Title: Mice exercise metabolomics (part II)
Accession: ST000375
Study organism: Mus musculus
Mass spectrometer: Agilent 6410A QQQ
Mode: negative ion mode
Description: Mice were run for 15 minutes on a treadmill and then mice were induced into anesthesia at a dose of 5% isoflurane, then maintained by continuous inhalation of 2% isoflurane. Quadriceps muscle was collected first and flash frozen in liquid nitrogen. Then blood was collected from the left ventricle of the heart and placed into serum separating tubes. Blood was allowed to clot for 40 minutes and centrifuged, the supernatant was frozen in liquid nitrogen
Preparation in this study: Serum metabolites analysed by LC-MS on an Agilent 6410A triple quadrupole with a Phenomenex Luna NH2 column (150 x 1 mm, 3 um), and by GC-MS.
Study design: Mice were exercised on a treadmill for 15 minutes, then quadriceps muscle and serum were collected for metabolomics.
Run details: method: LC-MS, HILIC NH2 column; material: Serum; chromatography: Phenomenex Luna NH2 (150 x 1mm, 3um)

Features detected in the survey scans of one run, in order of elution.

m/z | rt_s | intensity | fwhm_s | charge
152.936 | 484 | 1.7e3 | 24 | -
552.769 | 484 | 1.5e3 | 17 | -
444.673 | 484 | 1.5e3 | 24 | -
400.879 | 484 | 1.4e3 | 7 | -
131.983 | 485 | 1.9e3 | 24 | -
326.757 | 485 | 1.9e3 | 30 | -
500.635 | 485 | 1.5e3 | 13 | -
562.588 | 485 | 1.3e3 | 15 | -
314.808 | 487 | 2.3e3 | 55 | -
490.683 | 487 | 1.8e3 | 19 | -
432.723 | 487 | 1.7e3 | 22 | -
502.632 | 487 | 1.6e3 | 16 | -
328.756 | 487 | 1.5e3 | 22 | -
318.803 | 487 | 1.5e3 | 25 | -
424.711 | 487 | 1.3e3 | 18 | -
560.589 | 488 | 1.9e3 | 14 | -
206.011 | 488 | 1.8e3 | 19 | -
307.007 | 488 | 1.6e3 | 18 | -
442.677 | 488 | 1.3e3 | 14 | -
258.847 | 489 | 3.5e3 | 31 | -
156.027 | 489 | 2.8e3 | 21 | -
198.891 | 489 | 2.7e3 | 44 | -
492.679 | 489 | 1.5e3 | 24 | -
504.631 | 489 | 1.3e3 | 20 | -
590.635 | 489 | 1.3e3 | 13 | -
316.805 | 490 | 2.8e3 | 43 | -
200.888 | 490 | 1.6e3 | 25 | -
374.763 | 490 | 1.6e3 | 14 | -
176.011 | 491 | 5.1e3 | 30 | -
282.894 | 491 | 1.7e3 | 49 | -
252.830 | 491 | 1.6e3 | 21 | -
530.678 | 491 | 1.3e3 | 15 | -
248.837 | 492 | 2.5e3 | 57 | -
342.922 | 492 | 1.8e3 | 14 | -
656.601 | 492 | 1.4e3 | 8 | -
660.733 | 492 | 1.4e3 | 11 | -
532.672 | 492 | 1.3e3 | 12 | -
246.980 | 493 | 4.9e3 | 30 | -
222.936 | 493 | 3.3e3 | 36 | -
388.940 | 493 | 2.3e3 | 45 | -
344.926 | 493 | 1.4e3 | 11 | -
181.008 | 494 | 6.4e3 | 44 | -
304.939 | 494 | 4.2e3 | 43 | -
178.006 | 494 | 2.1e3 | 30 | -
538.686 | 494 | 1.5e3 | 16 | -
331.049 | 494 | 1.5e3 | 12 | -
540.679 | 494 | 1.4e3 | 11 | -
389.010 | 495 | 1.9e3 | 25 | -
291.004 | 495 | 1.8e3 | 8 | -
427.017 | 496 | 3.4e3 | 10 | -
380.922 | 496 | 2.3e3 | 10 | -
128.037 | 496 | 1.9e3 | 8 | -
285.023 | 496 | 1.8e3 | 43 | -
484.893 | 496 | 1.6e3 | 6 | -
261.054 | 496 | 1.5e3 | 40 | -
356.877 | 496 | 1.4e3 | 15 | -
460.843 | 496 | 1.4e3 | 14 | -
426.932 | 496 | 1.4e3 | 10 | -
966.000 | 497 | 4.7e3 | 122 | -
309.068 | 497 | 2.5e3 | 44 | -
340.851 | 497 | 1.9e3 | 44 | -
552.936 | 497 | 1.7e3 | 7 | -
306.939 | 497 | 1.7e3 | 17 | -
456.846 | 497 | 1.6e3 | 6 | -
450.976 | 497 | 1.5e3 | 7 | -
328.983 | 498 | 4.8e3 | 32 | -
378.923 | 498 | 3.3e3 | 6 | -
446.898 | 498 | 2.1e3 | 48 | -
470.026 | 498 | 1.7e3 | 12 | -
128.036 | 498 | 1.7e3 | 27 | -
542.846 | 498 | 1.7e3 | 14 | -
306.942 | 498 | 1.7e3 | 26 | -
542.928 | 498 | 1.4e3 | 13 | -
997.017 | 498 | 1.3e3 | 69 | -
127.001 | 499 | 5.3e3 | 38 | -
386.941 | 499 | 5.2e3 | 42 | -
200.053 | 499 | 3.9e3 | 35 | -
388.027 | 499 | 3.0e3 | 40 | -
460.930 | 499 | 2.4e3 | 9 | -
622.759 | 499 | 1.8e3 | 11 | -
624.822 | 500 | 1.5e3 | 9 | -
520.882 | 500 | 1.3e3 | 6 | -
532.972 | 501 | 1.8e3 | 13 | -
331.045 | 501 | 1.6e3 | 15 | -
270.973 | 501 | 1.6e3 | 8 | -
238.966 | 501 | 1.4e3 | 18 | -
263.009 | 502 | 5.1e3 | 35 | -
362.897 | 502 | 3.2e3 | 49 | -
396.893 | 502 | 3.1e3 | 11 | -
444.900 | 502 | 2.7e3 | 48 | -
364.896 | 502 | 2.2e3 | 48 | -
143.022 | 502 | 2.1e3 | 51 | -
438.879 | 502 | 1.8e3 | 12 | -
420.855 | 502 | 1.7e3 | 48 | -
236.019 | 502 | 1.6e3 | 14 | -
650.860 | 502 | 1.3e3 | 4 | -
402.972 | 503 | 5.0e3 | 45 | -
296.926 | 503 | 3.9e3 | 49 | -
574.989 | 503 | 2.8e3 | 31 | -
620.765 | 503 | 2.0e3 | 16 | -
